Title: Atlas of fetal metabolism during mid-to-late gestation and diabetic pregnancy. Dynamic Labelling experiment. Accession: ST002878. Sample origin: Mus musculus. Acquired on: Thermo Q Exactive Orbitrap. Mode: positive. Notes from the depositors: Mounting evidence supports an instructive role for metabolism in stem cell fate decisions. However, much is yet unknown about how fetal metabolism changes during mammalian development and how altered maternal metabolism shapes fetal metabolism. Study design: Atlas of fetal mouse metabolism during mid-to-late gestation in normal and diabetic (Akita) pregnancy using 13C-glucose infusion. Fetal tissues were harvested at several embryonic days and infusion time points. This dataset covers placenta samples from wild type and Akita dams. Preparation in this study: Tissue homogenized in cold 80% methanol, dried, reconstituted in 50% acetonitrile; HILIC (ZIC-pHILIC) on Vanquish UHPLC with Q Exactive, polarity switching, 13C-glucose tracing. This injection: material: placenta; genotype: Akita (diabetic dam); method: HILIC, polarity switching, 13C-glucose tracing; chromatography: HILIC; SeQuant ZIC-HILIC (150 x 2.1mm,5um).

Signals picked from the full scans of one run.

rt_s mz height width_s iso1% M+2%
552 98.984 4.6e4 21 - -
552 243.073 4.3e4 28 - -
552 305.000 3.6e4 17 - -
552 207.005 2.0e4 17 - -
552 112.108 1.6e4 59 - -
552 265.055 1.2e4 28 - -
552 278.062 1.1e4 14 - -
552 333.057 1.1e4 21 - -
552 326.982 9.7e3 24 - -
552 386.013 9.6e3 17 - -
552 424.958 8.8e3 14 - -
552 140.010 7.2e3 14 - -
555 127.039 6.2e4 17 - -
555 175.082 5.3e4 14 - -
555 146.980 1.5e4 252 - -
555 596.059 1.1e4 25 - -
559 295.149 7.4e4 17 14 -
559 315.185 6.0e4 18 9 -
559 520.251 4.0e4 18 25 -
559 551.965 3.9e4 18 - -
559 147.112 2.4e4 24 - -
559 273.143 1.9e4 14 - -
559 297.174 1.9e4 14 - -
559 681.067 1.8e4 18 - -
559 573.947 1.5e4 14 - -
559 595.931 1.3e4 18 - -
559 681.210 1.2e4 21 - -
559 301.169 1.2e4 17 - -
559 680.923 1.2e4 21 - -
559 681.353 1.2e4 21 - -
559 375.113 1.0e4 14 - -
559 189.123 9.5e3 17 - -
559 596.184 6.4e3 28 - -
559 143.118 5.5e3 28 - -
559 160.901 3.4e3 25 - -
563 331.146 2.5e4 18 - -
563 262.138 1.4e4 18 - -
563 448.972 1.4e4 14 - -
563 217.129 1.0e4 14 - -
563 121.966 6.9e3 110 - -
563 794.410 6.1e3 18 - -
563 156.138 3.9e3 52 - -
566 144.927 4.0e4 59 - -
566 186.911 3.3e4 59 - -
566 290.145 2.6e4 14 - -
566 226.904 1.6e4 52 - -
566 592.932 1.2e4 14 - -
566 593.057 9.2e3 14 - -
566 266.896 6.2e3 38 - -
566 202.068 5.2e3 42 - -
566 264.888 4.9e3 42 - -
566 244.932 4.9e3 35 - -
566 250.891 4.8e3 31 - -
566 204.922 3.9e3 32 - -
566 346.880 3.5e3 21 - -
569 193.094 6.4e4 45 10 -
569 828.421 5.4e4 21 - -
569 667.226 4.1e4 25 24 -
569 192.050 3.0e4 14 - -
569 325.112 3.0e4 25 - -
569 994.105 2.3e4 17 - -
569 220.924 2.1e4 69 - -
569 621.817 2.0e4 18 - -
569 649.216 1.8e4 25 - -
569 487.164 1.7e4 25 - -
569 242.906 1.4e4 56 - -
569 809.165 9.9e3 21 - -
569 711.189 9.7e3 21 - -
569 900.295 9.1e3 14 - -
569 705.182 9.1e3 18 - -
569 112.117 8.7e3 147 - -
569 831.917 8.5e3 18 - -
569 342.138 8.4e3 25 - -
569 234.064 6.1e3 114 - -
569 166.974 6.0e3 42 - -
569 246.921 4.7e3 42 - -
569 242.878 4.7e3 49 - -
569 266.914 4.0e3 14 - -
569 144.138 4.0e3 49 - -
569 335.156 4.0e3 32 - -
573 828.086 7.5e4 28 - -
573 621.442 7.2e4 21 - -
573 710.361 6.2e4 24 - -
573 621.191 6.1e4 17 61 -
573 621.567 5.6e4 21 - -
573 993.704 5.5e4 21 - -
573 993.503 5.2e4 21 - -
573 827.919 5.1e4 28 150 -
573 304.160 4.7e4 18 - -
573 710.504 4.7e4 18 - -
573 276.154 4.1e4 31 12 -
573 744.079 4.0e4 18 - -
573 993.303 3.8e4 17 32 -
573 709.645 3.6e4 21 46 -
573 993.904 3.5e4 17 - -
573 209.068 2.7e4 45 - -
573 827.752 2.7e4 31 69 -
573 621.065 2.1e4 21 - -
573 234.917 1.7e4 42 - -
573 156.948 1.6e4 14 - -
573 621.943 1.1e4 21 - -
573 144.993 1.1e4 130 - -
573 831.749 8.9e3 14 - -
573 274.909 8.8e3 38 - -
573 234.067 5.9e3 56 - -
576 123.055 6.3e4 28 - -
576 168.946 1.1e4 49 - -
576 268.103 4.2e3 52 - -
580 230.963 3.8e4 17 - -
580 252.945 2.1e4 14 - -
580 112.076 6.1e3 41 - -
580 421.172 4.5e3 66 - -
584 140.994 6.3e4 21 - -
584 208.982 6.1e4 17 - -
584 404.024 3.7e4 17 - -
584 260.196 3.6e4 14 - -
584 98.984 3.3e4 21 - -
584 221.149 3.2e4 21 - -
584 327.078 3.1e4 14 - -
584 190.010 1.7e4 20 - -
584 161.128 8.8e3 21 - -
587 667.080 2.7e4 17 - -
587 238.037 1.5e4 14 - -
587 333.085 1.4e4 14 - -
587 423.181 1.1e4 20 - -
587 147.080 1.1e4 89 - -
587 158.081 9.3e3 379 - -
587 466.012 9.1e3 13 - -
587 420.318 8.3e3 20 - -
587 256.262 7.7e3 282 - -
587 870.304 7.2e3 35 - -
587 157.097 7.1e3 225 - -
587 226.179 7.0e3 820 - -
587 80.050 6.9e3 326 - -
587 559.156 6.8e3 20 - -
587 228.123 6.3e3 31 - -
587 140.010 5.6e3 14 - -
587 712.360 5.5e3 14 - -
587 172.169 5.0e3 131 - -
587 113.118 4.8e3 59 - -
587 140.107 4.6e3 155 - -
587 401.246 4.5e3 89 - -
587 166.086 3.9e3 114 - -
587 206.089 3.8e3 198 - -
590 651.113 7.6e4 13 30 -
590 444.030 7.6e4 17 - -
590 205.154 7.5e4 20 - -
590 711.124 6.7e4 13 - -
590 733.106 6.4e4 17 30 -
590 70.570 5.3e4 13 - -
590 275.566 4.9e4 13 - -
590 213.094 4.8e4 20 - -
590 679.102 4.7e4 20 24 -
590 590.088 4.4e4 17 - -
590 190.049 4.3e4 195 11 -
590 298.569 4.0e4 13 - -
590 348.069 3.4e4 20 - -
590 144.982 3.4e4 376 - -
590 338.340 3.3e4 244 27 -
590 892.288 3.1e4 17 33 -
590 262.050 2.9e4 20 - -
590 190.107 2.7e4 172 - -
590 777.069 2.6e4 17 27 -
590 824.244 2.6e4 13 - -
590 142.086 2.4e4 28 - -
590 315.079 2.3e4 20 - -
590 279.092 2.1e4 681 - -
590 126.091 2.1e4 52 - -
590 669.076 1.8e4 14 - -
590 484.275 1.8e4 17 - -
590 853.054 1.8e4 13 - -
590 186.123 1.5e4 392 - -
590 159.112 1.5e4 31 - -
590 218.110 9.5e3 76 - -
590 290.268 9.0e3 562 - -
590 187.107 7.3e3 34 - -
590 258.278 6.7e3 153 - -
590 143.081 6.1e3 117 - -
590 193.158 6.0e3 72 - -
590 225.123 5.6e3 161 - -
590 245.149 5.4e3 66 - -
590 157.086 5.3e3 313 - -
590 240.170 5.3e3 38 - -
590 226.107 4.7e3 252 - -
590 168.065 4.7e3 21 - -
590 180.101 4.2e3 148 - -
594 556.136 7.7e4 17 - -
594 132.076 6.1e4 14 - -
594 194.117 3.2e4 126 - -
594 313.063 3.1e4 17 - -
594 258.109 2.9e4 20 - -
594 400.144 2.6e4 17 - -
594 134.044 2.5e4 17 - -
594 829.279 2.0e4 24 47 -
594 154.086 1.7e4 24 - -
594 228.195 1.6e4 639 - -
594 230.095 1.3e4 13 - -
594 799.051 1.1e4 17 - -
594 701.083 1.0e4 21 - -
594 222.112 1.0e4 238 - -
594 158.117 8.9e3 82 - -
594 160.096 8.5e3 166 - -
594 158.912 8.4e3 17 - -
594 124.039 8.4e3 320 - -
594 433.329 7.7e3 931 - -
594 155.070 7.0e3 147 - -
594 220.132 6.7e3 546 - -
594 153.102 6.2e3 28 - -
594 234.184 5.9e3 678 - -
594 790.568 5.7e3 34 - -
594 369.022 5.1e3 69 - -
594 94.065 4.8e3 209 - -
594 191.164 4.6e3 48 - -
594 152.070 4.2e3 73 - -
597 278.571 4.3e4 14 - -
597 262.887 3.6e4 17 - -
597 263.086 3.5e4 14 - -
597 846.305 3.3e4 24 30 -
597 204.912 2.5e4 17 - -
597 851.260 2.5e4 24 32 -
597 245.076 2.5e4 10 - -
597 284.869 2.3e4 17 - -
597 180.894 1.7e4 24 - -
597 654.058 1.6e4 10 - -
597 284.878 1.1e4 24 - -
597 183.964 1.1e4 17 - -
597 354.025 8.1e3 17 - -
600 355.018 4.5e4 14 - -
600 130.122 7.3e3 38 - -
600 386.230 7.0e3 14 - -
607 164.930 6.8e4 42 - -
607 186.911 3.6e4 38 - -
607 274.909 2.1e4 35 - -
607 226.903 1.9e4 38 - -
607 220.924 1.8e4 174 - -
607 227.115 1.3e4 21 - -
607 242.906 1.1e4 38 - -
607 180.903 9.9e3 154 - -
607 266.896 8.8e3 31 - -
607 124.937 7.5e3 38 - -
607 354.034 6.5e3 48 - -
607 202.885 5.6e3 45 - -
607 246.921 5.1e3 164 - -
607 242.878 4.2e3 164 - -
607 424.857 3.1e3 44 - -
607 240.917 2.9e3 28 - -
607 376.016 2.5e3 24 - -
607 137.070 2.3e3 17 - -
611 112.108 1.3e4 55 - -
611 112.109 1.3e4 24 - -
611 388.108 1.1e4 14 - -
611 775.208 9.0e3 21 - -
611 212.953 7.2e3 14 - -
611 168.989 5.7e3 14 - -
611 262.906 5.6e3 31 - -
611 284.888 4.7e3 28 - -
611 380.873 4.0e3 28 - -
611 362.022 3.5e3 21 - -
614 338.029 2.8e4 17 - -
614 264.888 6.3e3 35 - -
614 366.872 4.3e3 28 - -
614 332.867 3.4e3 28 - -
614 404.857 3.2e3 24 - -
618 346.880 4.2e3 150 - -
618 202.933 3.8e3 28 - -
621 628.064 5.1e4 18 19 -
621 650.045 3.9e4 14 - -
621 466.011 3.3e4 17 - -
621 672.027 1.6e4 14 - -
621 152.056 1.5e4 17 - -
621 445.163 1.4e4 35 - -
621 612.102 1.2e4 14 - -
621 207.971 6.8e3 35 - -
621 234.066 4.2e3 31 - -
621 236.081 3.7e3 62 - -
621 332.184 3.3e3 31 - -
621 314.178 3.3e3 35 - -
621 317.996 3.1e3 24 - -
621 101.079 2.7e3 28 - -
621 422.866 2.7e3 21 - -
621 73.065 2.7e3 45 - -
625 484.974 7.0e4 14 - -
625 193.094 6.5e4 76 9 -
625 212.090 5.1e4 14 - -
625 188.115 3.4e4 14 - -
625 102.128 2.4e4 35 - -
625 375.222 2.2e4 14 - -
625 506.956 2.2e4 14 - -
625 487.993 1.6e4 17 - -
625 528.937 1.5e4 14 - -
625 502.000 1.4e4 14 - -
625 550.919 8.6e3 14 - -
625 335.156 5.5e3 79 - -
625 406.201 4.5e3 167 - -
625 300.884 4.2e3 28 - -
625 234.088 4.1e3 35 - -
625 249.184 3.5e3 24 - -
625 253.179 3.3e3 21 - -
625 177.127 3.3e3 31 - -
625 218.936 3.2e3 28 - -
625 143.070 2.9e3 21 - -
625 85.076 2.8e3 24 - -
625 279.100 2.2e3 24 - -
628 191.113 4.4e3 20 - -
628 186.185 2.8e3 160 - -
632 421.171 5.7e3 82 - -
632 97.029 3.9e3 17 - -
632 120.055 2.2e3 31 - -
635 537.097 4.2e4 14 40 -
635 122.081 1.3e4 896 - -
635 320.953 8.6e3 17 - -
635 234.089 4.9e3 34 - -
635 101.071 4.4e3 69 - -
635 118.090 4.1e3 23 - -
635 171.100 3.5e3 116 - -
635 111.092 3.4e3 93 - -
635 153.065 3.1e3 140 - -
635 171.120 2.9e3 91 - -
638 258.979 6.3e4 17 - -
638 258.109 6.3e4 17 8 -
638 205.129 6.2e4 14 - -
638 130.050 4.5e4 17 - -
638 230.989 4.2e4 14 - -
638 147.076 4.0e4 17 - -
638 204.122 3.1e4 20 - -
638 280.961 2.7e4 20 - -
638 209.068 2.7e4 65 - -
638 252.971 2.7e4 14 - -
638 126.022 2.6e4 17 - -
638 154.969 2.1e4 14 - -
638 210.060 2.0e4 14 - -
638 148.060 1.9e4 27 - -
638 483.990 1.6e4 17 - -
638 147.028 1.5e4 14 - -
638 274.953 1.3e4 14 - -
638 146.117 1.2e4 20 - -
638 203.052 1.2e4 27 - -
638 356.955 1.0e4 14 - -
638 364.120 9.8e3 14 - -
638 243.025 9.6e3 13 - -
638 230.095 9.5e3 17 - -
638 306.074 8.8e3 14 - -
638 448.084 8.6e3 14 - -
638 202.068 8.2e3 65 - -
638 137.045 8.1e3 27 - -
638 132.987 7.7e3 14 - -
638 198.123 7.1e3 23 - -
638 378.937 7.0e3 14 - -
638 340.970 6.9e3 14 - -
638 160.901 6.5e3 62 - -
638 277.094 6.5e3 31 - -
638 296.935 5.9e3 14 - -
638 137.065 5.0e3 96 - -
638 160.966 4.9e3 62 - -
638 386.924 4.8e3 14 - -
638 262.123 3.0e3 20 - -
638 158.096 2.9e3 55 - -
638 137.025 2.5e3 51 - -
642 205.154 8.7e3 20 - -
642 151.086 3.0e3 72 - -
645 109.076 4.3e4 24 7 -
645 225.015 5.0e3 13 - -
645 212.061 2.4e3 24 - -
648 126.102 7.1e4 24 7 -
648 362.984 5.5e4 17 9 -
648 341.002 5.0e4 13 - -
648 371.603 3.5e4 13 - -
648 384.965 3.4e4 17 - -
648 328.074 2.4e4 13 - -
648 329.012 2.0e4 17 - -
648 742.199 1.9e4 10 - -
648 306.092 1.6e4 13 - -
648 263.086 9.9e3 13 - -
648 127.039 7.4e3 27 - -
648 186.160 7.4e3 31 - -
648 369.004 5.9e3 13 - -
648 390.985 3.4e3 13 - -
652 266.965 3.3e4 20 - -
652 406.947 2.2e4 17 - -
652 326.001 1.6e4 17 - -
652 288.947 9.7e3 24 - -
655 310.929 7.3e3 24 - -
655 168.989 5.9e3 17 - -
655 112.119 2.5e3 27 - -
659 332.911 4.5e3 21 - -
659 96.045 2.6e3 27 - -
659 120.055 2.4e3 41 - -
659 299.257 2.1e3 28 - -
662 112.108 1.2e4 48 - -
662 353.002 1.0e4 14 - -
662 204.147 9.9e3 21 - -
662 292.875 3.0e3 38 - -
662 415.209 3.0e3 34 - -
662 80.948 2.6e3 20 - -
662 110.105 2.2e3 45 - -
666 158.128 6.1e3 17 - -
669 108.044 3.0e3 21 - -
673 464.079 3.8e4 17 - -
676 301.151 1.4e4 21 - -
676 459.615 1.4e4 14 - -
